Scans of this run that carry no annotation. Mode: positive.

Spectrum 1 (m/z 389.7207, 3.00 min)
peak_mz: 389.7209 375.7247 354.1974 354.7123 340.7072 340.2096 86.0951 376.2334 159.0872 80.0567 177.0550 183.2246 185.1033 272.1709 308.0182 366.3325 140.0814 198.9659
Height: 999 174 92 62 61 59 53 48 46 42 41 40 40 38 38 37 36 36

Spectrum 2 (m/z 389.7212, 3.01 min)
peak_mz: 389.7224 254.1560 86.0959 340.2066 298.1666 376.2298 212.1481 292.0854 333.2024 237.1357 354.7056 138.1325 367.0728 170.9986 148.0335 282.0556 319.3868 149.0989
Height: 999 310 179 169 159 142 128 125 125 122 122 111 111 108 105 105 105 101

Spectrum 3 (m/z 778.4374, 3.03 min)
peak_mz: 778.4354 750.4483 480.2345 298.1673 306.1895 751.4432 775.2682 237.1316 369.1350 334.1920 577.2890 242.1476 366.1432 307.2038 469.2737 731.1337 445.0767 666.8836
Height: 999 24 22 21 20 19 17 16 15 14 14 12 11 11 10 10 10 9

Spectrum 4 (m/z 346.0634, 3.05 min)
peak_mz: 346.0629 332.0490 324.0684 274.0479 213.0092 243.0144 175.0385 304.0320 283.0427 331.0391 177.0169 177.0502 237.0274 252.0485 131.0369 333.0519 204.0183 231.0273
Height: 999 684 326 256 235 230 219 219 187 187 182 182 182 176 160 160 155 155

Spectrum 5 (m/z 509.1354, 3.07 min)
peak_mz: 494.1779 177.0525 495.1819 191.0817 207.0638 509.1378 281.0792 307.1369 263.1368 350.1384 175.0369 195.0277 353.0826 145.0285 219.0984 335.9468 500.1607 377.0648
Height: 999 706 363 290 246 167 162 145 128 117 112 112 112 109 109 103 103 100

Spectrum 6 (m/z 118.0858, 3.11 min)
peak_mz: 118.0858 100.0741
Height: 999 72

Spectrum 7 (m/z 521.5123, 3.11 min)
peak_mz: 507.4986 498.4940 207.0645 175.0279 177.0535 510.0443 273.1511 518.6205 367.1228 322.9903 325.1067 204.0343 451.4688 469.4554 289.0793 241.1189 275.0807 519.1868
Height: 999 549 516 248 235 210 178 178 169 165 153 149 145 136 132 128 128 128

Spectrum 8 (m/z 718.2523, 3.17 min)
peak_mz: 209.0796 387.1439 191.0687 151.0383 388.1443 177.0522 137.0606 192.0744 153.0904 163.0752 149.0591 223.0440 210.0829 203.0680 167.0708 181.0553 357.1295 718.2497
Height: 999 845 497 260 203 177 176 144 111 109 107 106 105 85 79 78 76 76

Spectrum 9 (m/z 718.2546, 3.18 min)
peak_mz: 387.1447 209.0806 191.0716 151.0390 388.1493 137.0593 163.0760 417.1524 210.0853 177.0519 149.0586 181.0837 223.0439 167.0675 181.0524 224.0452 263.0921 204.0710
Height: 999 854 522 348 212 145 145 135 125 120 119 109 79 68 68 59 57 56

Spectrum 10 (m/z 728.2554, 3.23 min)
peak_mz: 530.1646 500.1536 353.1040 468.1291 153.0574 365.1016 293.0788 501.1652 177.0522 321.0765 469.1269 532.1821 383.1077 354.1056 167.0692 294.0865 323.0947 531.1639
Height: 999 592 578 435 368 301 191 183 160 157 157 139 135 124 121 106 97 94

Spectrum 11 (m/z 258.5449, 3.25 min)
peak_mz: 105.0329 229.0463 252.9491 217.0477 215.0176 197.0106 227.0682 234.9485 193.0533 216.0840 189.0520 230.0582 169.0723 200.0179 91.0506 103.9783 160.9935 153.0726
Height: 999 918 652 510 375 353 348 326 271 271 233 190 179 174 147 147 141 130

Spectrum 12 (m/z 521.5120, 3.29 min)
peak_mz: 207.0650 175.0397 208.0741 119.0486 507.4958 498.9966 494.4617 177.0549 386.1158 176.0394 458.7082 105.0297 159.1317 267.0679 171.0556 398.3625 510.0109 355.0806
Height: 999 330 129 89 73 68 59 42 40 39 39 38 38 36 35 35 35 34

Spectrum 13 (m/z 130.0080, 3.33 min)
peak_mz: 130.0085 97.0088 125.0038 78.9964 94.9924 121.0229 86.0153
Height: 999 666 450 441 306 234 99

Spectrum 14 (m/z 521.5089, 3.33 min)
peak_mz: 207.0643 175.0391 507.5031 498.4861 147.0442 177.0544 498.4510 447.4208 395.4885 498.9991 145.0234 229.9269 484.8314 426.1776 351.1140 508.0108 179.0687 221.0026
Height: 999 334 304 230 220 186 94 92 77 77 75 73 71 69 67 65 63 63

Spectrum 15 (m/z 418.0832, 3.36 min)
peak_mz: 347.0757 348.0782 367.0699 418.0871 191.0694 387.0840 332.0506 402.0078 137.0561 130.1181 317.0332 310.9170 407.4691 327.0838 207.0546 345.0286 292.1340 397.0681
Height: 999 506 390 314 255 233 206 188 184 179 179 175 170 148 143 143 139 139

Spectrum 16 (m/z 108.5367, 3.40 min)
peak_mz: 96.0092 98.0127 87.0050 86.9942
Height: 999 476 444 317

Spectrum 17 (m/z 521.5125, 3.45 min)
peak_mz: 207.0652 507.4987 498.5057 391.1039 177.0570 498.9651 119.0793 369.0411 508.5237 425.1496 429.8604 481.4196 519.1418 321.9325 135.1181 384.0869 180.0685 406.2368
Height: 999 496 419 383 264 248 180 135 129 122 122 119 119 116 113 113 110 110

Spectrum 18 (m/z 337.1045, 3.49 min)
peak_mz: 337.1021 312.9268 305.0858 248.8994 259.0481 295.9203 301.2124 137.8539 275.1580 219.0129 326.1184 327.0039 289.1001 293.0737 308.9954 316.9248 237.0279 286.9556
Height: 999 126 51 48 44 43 40 38 37 34 34 34 33 33 33 30 29 28

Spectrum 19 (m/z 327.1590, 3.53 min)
peak_mz: 327.1630 271.0921 239.0654 285.1112 297.1089 259.1032 263.9062 241.0500 239.0312 257.0186 308.9082 201.0054 274.0874 316.3728 221.9238 281.0883 298.9165 131.0496
Height: 999 583 376 336 336 252 247 218 213 173 168 163 153 148 139 139 139 134

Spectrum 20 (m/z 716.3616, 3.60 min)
peak_mz: 716.3630 369.1775 714.3786 254.1128 351.1642 185.0923 282.1433 482.2606 464.2510 629.3195 698.3494 197.1313 137.0603 177.0552 688.3710 455.2673 167.0766 120.0788
Height: 999 237 180 130 123 108 106 106 92 88 87 79 78 78 64 62 61 56

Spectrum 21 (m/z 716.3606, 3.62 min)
peak_mz: 716.3633 714.3738 369.1792 698.3444 351.1651 282.1418 482.2669 518.2517 185.0893 355.1215 167.0824 464.2346 207.0627 686.0422 151.0790 272.1228 714.2728 332.0530
Height: 999 176 115 64 55 53 53 46 45 42 40 38 37 36 35 35 35 35

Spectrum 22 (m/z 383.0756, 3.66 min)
peak_mz: 105.0328 383.0741 106.0371 95.0497 367.1164 313.1363 381.1299 277.0238 156.9115 207.0564 340.8873 306.0900 370.0379 381.2437 120.9810 208.0099 311.9053 261.0327
Height: 999 291 65 45 28 26 23 22 20 20 20 20 20 20 19 19 19 18

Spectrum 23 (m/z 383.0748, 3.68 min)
peak_mz: 105.0336 383.0705 381.1770 201.0588 361.9242 320.0795 338.3897 260.9346 253.0847 313.1339 91.0548 221.0799 146.0760 290.9219 362.0476 381.2157 379.0886 359.2067
Height: 999 393 193 158 121 117 110 107 103 100 96 93 90 90 86 86 83 79

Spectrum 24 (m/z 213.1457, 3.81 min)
peak_mz: 213.1433 84.9606 143.9971 142.9762 191.0782 172.9669 182.0364 175.0406 187.0414 153.0483 202.0467 187.0978 193.0016 152.9831 185.0191 125.9883 184.9598 203.0216
Height: 999 154 116 105 89 67 67 65 60 58 56 54 51 49 49 47 47 47

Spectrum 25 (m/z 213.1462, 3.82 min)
peak_mz: 213.1457 143.9977 125.9865 84.9630 190.0043 83.0205 195.0530 194.1310 195.1242 134.1749 203.9586 81.0728 142.9833 164.2062 166.0884 83.0456 176.9386 170.9600
Height: 999 137 77 72 72 63 61 56 51 46 46 41 41 41 40 36 36 33

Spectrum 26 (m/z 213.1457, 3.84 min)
peak_mz: 213.1450 143.9958 142.9868 83.0179 186.0223 196.2020 172.9636 125.9871 149.9376 151.9537 191.9872 186.9841 160.9089 163.9621 179.0397 84.9595 171.9578 172.1007
Height: 999 244 71 49 44 41 38 36 36 36 33 32 30 30 29 26 26 23

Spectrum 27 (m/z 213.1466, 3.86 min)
peak_mz: 213.1465 143.9933 162.0079 125.9862 144.0119 133.9763 163.0364 84.9597 172.9691 170.9696 195.1456 142.9786 84.0193 185.0206 186.0663 99.9876 167.0135 175.0071
Height: 999 516 221 158 137 124 117 114 97 84 80 77 74 74 70 67 67 64

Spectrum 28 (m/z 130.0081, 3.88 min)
peak_mz: 130.0057 120.0243 97.0069 88.9523 127.0135 127.0331 113.0604 116.9899 98.0134 110.9646 78.9960
Height: 999 554 284 248 226 219 197 197 168 153 102

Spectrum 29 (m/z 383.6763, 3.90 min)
peak_mz: 383.6764 374.6712 375.1727 368.6722 369.6794 360.6744 361.1670 213.0587 217.0895 249.0552 369.1742 354.6723 280.1502 248.0890 258.1303 312.1531 305.1280 213.1060
Height: 999 151 66 58 24 17 14 13 13 12 11 11 10 10 9 9 9 9

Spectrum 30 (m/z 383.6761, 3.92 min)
peak_mz: 383.6765 374.6703 375.1741 368.6711 369.1716 369.6780 360.6720 375.6712 313.1299 298.1267 326.1555 370.1808 361.1674 370.6807 354.6703 340.1629 304.1296 107.0480
Height: 999 103 80 57 30 28 20 16 15 11 11 10 10 9 9 9 8 8

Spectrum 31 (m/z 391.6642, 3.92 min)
peak_mz: 391.6613 382.6551 376.6563 349.1405 221.0367 372.1118 369.1432 348.1580 245.1003 280.0309 167.0680 271.0622 309.1785 259.0786 149.0182 151.1124 334.9271 279.9533
Height: 999 254 124 116 105 105 81 77 74 74 70 70 70 68 62 62 62 60

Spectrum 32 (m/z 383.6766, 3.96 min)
peak_mz: 383.6768 374.6740 375.1712 369.6830 368.6803 130.0685 324.1040 376.6751 376.7071 277.8362 332.1691 220.0364 221.0343 303.0536 143.0361 237.0262 234.1348 377.1576
Height: 999 74 70 49 47 40 37 33 27 24 23 22 22 22 22 22 21 21

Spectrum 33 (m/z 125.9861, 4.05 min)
peak_mz: 84.9596 125.9859
Height: 999 295

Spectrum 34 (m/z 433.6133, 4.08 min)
peak_mz: 422.1099 177.0539 377.0474 413.0971 153.0167 303.0879 145.0280 149.0526 359.0419 379.0655 422.7924 409.1168 269.0313 189.0923 423.1024 124.9892 277.0550 351.8670
Height: 999 662 372 364 279 256 244 178 155 151 151 143 139 132 132 128 128 128

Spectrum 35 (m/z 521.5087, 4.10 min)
peak_mz: 507.5008 498.4985 294.0823 481.2401 518.9991 175.0777 507.9946 510.0066 336.0946 497.2074 345.8688 170.0734 368.3868 339.9914 453.9457 191.0010 449.8197 350.3704
Height: 999 540 238 234 216 212 203 199 186 177 173 160 160 156 138 134 134 130

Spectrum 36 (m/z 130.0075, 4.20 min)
peak_mz: 130.0056 78.9952 97.0068 111.9696 116.9884 120.0231
Height: 999 401 401 282 273 230

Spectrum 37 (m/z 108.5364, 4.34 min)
peak_mz: 98.5124 87.0075 76.9986 97.5162 79.0169 89.5085
Height: 999 239 106 102 92 41

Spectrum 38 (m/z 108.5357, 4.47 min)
peak_mz: 96.0107 88.0062 86.0268 86.0672
Height: 999 937 905 593

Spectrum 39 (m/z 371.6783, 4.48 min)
peak_mz: 371.6756 177.0537 335.6702 340.6681 271.0969 362.6799 351.1751 269.0254 328.1534 341.1656 315.0811 313.1570 233.0107 326.6504 354.8813 327.1602 329.3303 349.6636
Height: 999 274 168 156 122 109 101 87 87 87 85 81 79 73 73 69 67 67

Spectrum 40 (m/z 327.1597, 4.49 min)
peak_mz: 327.1548 239.0704 299.9247 295.9286 184.0973 271.0988 202.1357 131.0478 200.0496 267.8901 211.0721 280.1461 99.9807 170.1086 252.9815 274.9009 161.1229 235.1097
Height: 999 207 168 150 139 132 125 121 121 114 111 111 103 100 100 100 93 93

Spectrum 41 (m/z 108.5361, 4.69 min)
peak_mz: 98.5113 96.0071 77.9999 104.5287 105.0149 97.5140
Height: 999 274 200 113 113 52

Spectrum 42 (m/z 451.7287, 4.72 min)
peak_mz: 451.7274 388.1942 437.7286 438.2350 410.1703 402.7284 440.6895 381.1906 220.7760 259.0470 305.1395 265.0081 291.8909 340.6716 411.2045 134.9751 384.3237 395.2012
Height: 999 126 115 69 52 51 50 47 44 44 44 42 42 42 42 40 39 39

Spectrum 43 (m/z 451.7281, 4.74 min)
peak_mz: 451.7271 402.7104 389.8911 380.1985 318.8939 315.1565 388.8841 384.3621 137.0925 424.3585 370.8965 275.1091 426.8271 126.0556 368.8699 395.6786 172.9296 184.1080
Height: 999 78 64 60 59 55 53 45 44 40 39 38 38 37 37 37 35 35

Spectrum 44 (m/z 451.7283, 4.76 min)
peak_mz: 451.7236 437.7271 402.2081 281.1280 310.1586 444.2159 347.1803 442.6826 223.0996 432.8547 380.1939 296.1350 301.1200 344.1547 343.3496 370.8774 399.8454 218.0826
Height: 999 82 80 79 75 68 63 63 60 58 55 53 52 52 47 47 47 45

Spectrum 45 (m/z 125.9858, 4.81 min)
peak_mz: 84.9596
Height: 999

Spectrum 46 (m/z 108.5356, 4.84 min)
peak_mz: 96.0109 87.0058 99.0120 104.9966
Height: 999 984 529 411

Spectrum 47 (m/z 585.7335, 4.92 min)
peak_mz: 585.7328 130.0651 170.0582 228.0595 302.1250 337.1422 374.1289 558.1617 494.4640 414.1841 515.6782 562.7256 541.0044 542.8474 530.2175 378.1206 455.1666 498.8200
Height: 999 116 109 74 67 62 62 62 58 56 56 56 54 53 51 49 49 49

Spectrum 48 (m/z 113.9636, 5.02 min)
peak_mz: 113.9637 90.9486 108.9603 101.8902
Height: 999 443 217 104

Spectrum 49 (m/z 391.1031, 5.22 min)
peak_mz: 391.1004 373.1859 361.0570 333.0587 389.1247 343.0509 362.0588 358.0688 376.0811 318.0408 374.1826 331.8315 187.0965 373.2325 263.0504 340.9096 349.1359 227.1344
Height: 999 306 231 174 125 84 78 70 70 67 61 55 54 49 47 45 44 43

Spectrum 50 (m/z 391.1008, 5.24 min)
peak_mz: 373.1812 391.1044 187.0939 361.0551 245.1407 376.0777 389.1214 374.1909 333.0605 368.1075 343.0456 169.0866 359.0735 111.0480 318.0415 358.0633 303.1947 195.1390
Height: 999 759 288 216 165 139 137 129 121 115 107 93 91 77 77 77 73 67

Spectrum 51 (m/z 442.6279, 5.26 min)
peak_mz: 431.1250 440.1249 401.0737 392.0878 371.0663 340.0570 243.0058 441.1220 353.8415 403.1330 404.4944 310.0641 322.0031 322.0391 363.2529 379.0697 393.0679 373.0869
Height: 999 767 591 258 165 150 146 146 142 142 138 135 135 127 127 127 127 123

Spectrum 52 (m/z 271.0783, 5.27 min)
peak_mz: 251.0362 233.0391 224.0324 260.0714 269.0740 106.0854 223.0424 249.0664 234.0287 243.0356 212.2359 267.9455 175.0150 251.0059 229.0984 205.0212 218.9781 200.9493
Height: 999 771 447 386 342 333 324 307 298 298 280 280 272 272 263 245 245 237

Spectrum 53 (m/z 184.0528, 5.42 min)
peak_mz: 170.0437 159.9699 182.0526 97.9677 142.9863 179.0488 181.9747 133.9792 163.0663 162.0399 184.0506 131.9800 142.9422 169.9962 155.0841 172.9705 175.0011 123.0350
Height: 999 396 270 245 214 214 201 189 189 182 182 163 157 157 145 145 138 132

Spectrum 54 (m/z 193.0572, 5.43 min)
peak_mz: 161.0359 170.0350 152.0276 179.0476 142.0482 193.0543 180.9436 151.0545 171.0154 176.1068 135.0366 159.1015 167.1365
Height: 999 865 581 581 567 552 447 388 373 373 313 239 179

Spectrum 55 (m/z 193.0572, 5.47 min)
peak_mz: 170.0404 193.0588 161.0351 179.0452 125.0322 183.0762 155.0839 184.1927 180.0471 133.0358 151.0155 152.0253 149.0172 124.0253 184.0487 143.0246 84.9541 161.0004
Height: 999 419 377 349 141 138 135 129 104 101 101 101 93 84 82 79 70 70

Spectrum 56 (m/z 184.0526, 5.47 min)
peak_mz: 170.0414 161.0383 179.0472 141.9594 159.9664 133.9784 182.0511 113.9661 159.9419 152.1144 163.0333 133.0430 162.9843 170.2205 172.9669 181.8160 140.9989 142.0455
Height: 999 865 742 298 243 205 205 185 161 123 123 116 113 113 110 110 106 106

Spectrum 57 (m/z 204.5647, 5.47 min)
peak_mz: 161.0372 148.0508 170.0450 157.0651 145.0752 202.0695 192.0391 120.1271 159.9903 182.2160 201.0576 110.9752 191.0511 193.0469 172.0242 149.9829
Height: 999 871 871 728 542 514 471 428 414 342 328 314 285 271 257 214

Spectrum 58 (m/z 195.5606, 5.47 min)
peak_mz: 161.0373 170.0413 193.0583 179.0453 152.0311 184.0511 182.0516 141.0705 173.0431 155.0388 163.0362 140.8785 129.0676 155.0267 170.0055 164.0361 142.0513 169.0293
Height: 999 880 675 373 274 192 172 80 72 65 57 56 55 55 48 45 44 44

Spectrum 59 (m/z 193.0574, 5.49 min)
peak_mz: 170.0421 161.0358 179.0459 193.0593 133.0408 135.0451 184.0606 191.0533 143.0284 157.0311 180.0082 117.9969 178.9178 187.9982 183.0384 147.0287 170.1823 116.9690
Height: 999 747 375 343 178 165 123 113 107 100 97 81 78 74 68 61 61 58

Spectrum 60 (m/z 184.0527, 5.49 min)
peak_mz: 170.0422 161.0341 152.0277 179.0438 159.9657 174.9842 155.0845 177.9668 141.9555 97.9679 96.9952 164.1804 173.0438 160.9725 162.0353 170.1971 124.0361 129.0712
Height: 999 698 331 305 208 198 195 165 130 126 114 114 107 104 101 101 88 88

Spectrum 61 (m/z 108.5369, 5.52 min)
peak_mz: 98.5118 87.0068 99.0185 91.7634
Height: 999 276 198 47

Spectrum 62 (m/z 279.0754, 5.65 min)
peak_mz: 260.0596 241.0375 259.0402 236.0455 235.9524 208.0480 241.2567 238.9353 267.0757 175.0162 269.0720 246.0256 255.0654 232.8903 248.9353 277.0742 148.0504 244.9341
Height: 999 774 309 170 157 138 138 134 134 129 129 124 124 120 115 115 106 106

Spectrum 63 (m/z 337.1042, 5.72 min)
peak_mz: 337.1023 312.9234 294.9259 332.9554 335.2023 306.9077 263.9016 276.8984 308.9124 311.3575 124.0417 260.9493 167.0412 280.0509 307.8957 128.9821 291.8945 229.0051
Height: 999 104 98 94 77 71 65 52 50 50 48 48 46 46 42 35 35 33

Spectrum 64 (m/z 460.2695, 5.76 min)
peak_mz: 119.0844 415.2055 135.0813 416.2122 329.8711 418.3426 164.9194 430.8954 350.0496 225.9322 350.3802 83.0530 287.9239 105.0660 330.8929 415.1377 417.8503 292.9376
Height: 999 511 352 133 123 123 116 116 110 103 103 94 94 91 87 87 87 84

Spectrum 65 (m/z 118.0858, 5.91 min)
peak_mz: 118.0858 106.4982
Height: 999 109

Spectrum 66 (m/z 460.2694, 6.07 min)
peak_mz: 119.0844 415.2093 460.2701 135.0802 416.2165 281.1376 282.1359 119.0624 139.1044 263.8788 136.0827 147.0688 191.9389 371.8932 120.0700 143.0847 243.1086 261.9261
Height: 999 736 518 489 170 164 68 59 44 44 43 43 43 43 41 40 40 40

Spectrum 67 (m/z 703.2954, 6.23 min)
peak_mz: 703.2962 700.3596 699.3636 701.3611 685.2961 659.2718 658.2614 657.2520 556.1946 497.1804 600.2369 445.1924 498.1793 555.1915 489.7944 573.0766 515.1912 631.2581
Height: 999 472 110 92 91 87 75 65 60 43 34 31 31 29 28 25 25 22

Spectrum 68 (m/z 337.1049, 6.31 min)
peak_mz: 337.1040 294.9011 312.9129 290.8829 308.9052 313.3324 327.8742 259.0990 297.9006 302.8775 209.1035 120.0791 310.9563 195.0159 289.9491 196.9002 260.9041 297.9263
Height: 999 132 130 100 85 85 85 75 75 67 65 60 57 50 50 47 47 35

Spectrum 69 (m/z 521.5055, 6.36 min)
peak_mz: 184.0721 518.3314 507.4992 508.0118 498.4968 436.3601 518.2974 519.3322 477.2882 407.8329 470.4035 472.8267 502.4211 506.9623 395.4858 131.0486 189.9021 337.1024
Height: 999 469 418 289 263 245 177 164 159 151 146 146 134 134 125 121 121 121

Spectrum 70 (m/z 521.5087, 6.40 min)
peak_mz: 184.0741 498.4999 518.3272 185.0768 177.0555 451.4881 519.3284 186.9246 389.8109 456.8284 492.6649 135.1227 357.8832 297.0453 507.4800 186.0703 425.8289 131.9703
Height: 999 232 164 126 117 112 109 101 98 98 96 93 87 82 82 79 76 74

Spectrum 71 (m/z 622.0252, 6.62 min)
peak_mz: 622.0271 455.9928 269.9402 579.2658 338.2794 283.0141 351.9743 393.9706 214.9209 369.3599 531.8658 566.2966 578.9105 410.0361 620.3208 136.9205 289.9437 387.7496
Height: 999 118 101 94 92 89 89 89 75 72 72 72 70 68 68 65 65 65

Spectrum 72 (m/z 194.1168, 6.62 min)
peak_mz: 194.1198 135.0359 188.0108 162.0501 170.0420 186.1067 188.9668 87.0444 191.0558 167.0111 143.0230
Height: 999 179 147 128 128 124 115 96 96 73 50

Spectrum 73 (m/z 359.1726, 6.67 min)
peak_mz: 359.1722 156.0368 228.0554 219.0528 293.0530 329.8926 153.0319 205.0421 311.0596 147.1174 233.8544 224.9316 99.0343 203.0024 279.0378 184.9461 195.0826 299.9112
Height: 999 262 132 73 72 72 50 41 41 39 39 38 36 36 36 35 35 34

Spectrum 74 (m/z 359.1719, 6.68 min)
peak_mz: 359.1721 156.0365 147.0306 175.1868 355.2299 192.9803 290.8981 83.0864 219.0477 178.0051 337.1976 338.0993 237.0635 305.0569 312.9218 278.1362 260.9062 304.8994
Height: 999 220 112 95 84 82 82 75 75 73 67 67 65 65 62 58 56 56

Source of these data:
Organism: Citrus sinensis
Acquired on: maXis 4G
Preparation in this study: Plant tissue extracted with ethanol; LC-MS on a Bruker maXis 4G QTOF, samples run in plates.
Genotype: rootstock: Sour Orange
Material: Budwood
Hlb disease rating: 4
Strain: Parson Brown
Health: Sick
Data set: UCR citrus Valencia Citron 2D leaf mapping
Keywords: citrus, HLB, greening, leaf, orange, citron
